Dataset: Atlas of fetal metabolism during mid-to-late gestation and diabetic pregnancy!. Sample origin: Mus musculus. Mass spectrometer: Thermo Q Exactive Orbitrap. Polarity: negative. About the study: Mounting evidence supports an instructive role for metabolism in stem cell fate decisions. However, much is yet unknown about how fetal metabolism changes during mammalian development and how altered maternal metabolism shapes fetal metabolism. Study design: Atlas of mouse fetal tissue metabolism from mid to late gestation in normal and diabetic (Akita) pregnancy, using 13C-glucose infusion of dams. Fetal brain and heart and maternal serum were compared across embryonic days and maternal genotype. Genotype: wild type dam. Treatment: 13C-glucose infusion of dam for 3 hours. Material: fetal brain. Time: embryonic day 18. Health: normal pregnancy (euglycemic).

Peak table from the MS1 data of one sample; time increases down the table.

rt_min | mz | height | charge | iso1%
3.08 | 133.9904 | 5.6e4 | - | -
3.08 | 298.9128 | 5.6e4 | 1 | 23
3.08 | 182.9738 | 5.4e4 | - | -
3.08 | 194.9049 | 5.0e4 | - | -
3.08 | 249.0487 | 2.3e4 | - | -
3.08 | 192.0324 | 2.2e4 | - | -
3.08 | 281.0889 | 2.1e4 | - | -
3.08 | 138.9862 | 2.0e4 | - | -
3.08 | 438.1540 | 1.9e4 | - | -
3.08 | 199.9594 | 1.8e4 | - | -
3.08 | 152.0451 | 1.7e4 | - | -
3.08 | 288.0574 | 1.5e4 | - | -
3.08 | 491.9895 | 1.4e4 | - | -
3.08 | 259.9201 | 1.3e4 | - | -
3.08 | 219.9390 | 1.1e4 | - | -
3.08 | 242.9606 | 1.1e4 | - | -
3.13 | 217.0029 | 1.5e5 | - | -
3.13 | 182.9901 | 1.1e5 | - | -
3.13 | 162.0217 | 8.6e4 | - | -
3.13 | 219.0000 | 5.2e4 | - | -
3.13 | 149.0455 | 5.0e4 | - | -
3.13 | 197.9623 | 4.9e4 | - | -
3.13 | 255.0883 | 4.1e4 | - | -
3.13 | 410.0411 | 2.2e4 | - | -
3.13 | 255.0472 | 1.5e4 | - | -
3.13 | 445.0773 | 1.3e4 | - | -
3.13 | 186.1490 | 1.1e4 | - | -
3.13 | 267.1455 | 1.1e4 | - | -
3.19 | 204.0656 | 1.8e5 | 1 | 12
3.19 | 258.1455 | 2.5e4 | - | -
3.19 | 158.0447 | 2.3e4 | - | -
3.19 | 100.0390 | 1.8e4 | - | -
3.24 | 182.9878 | 8.6e4 | - | -
3.24 | 218.0650 | 7.6e4 | - | -
3.24 | 310.1152 | 2.3e4 | - | -
3.24 | 325.1065 | 2.0e4 | - | -
3.30 | 446.1770 | 1.4e5 | 1 | 20
3.30 | 218.1372 | 9.6e4 | - | -
3.30 | 218.0689 | 6.7e4 | - | -
3.30 | 222.0763 | 3.5e4 | - | -
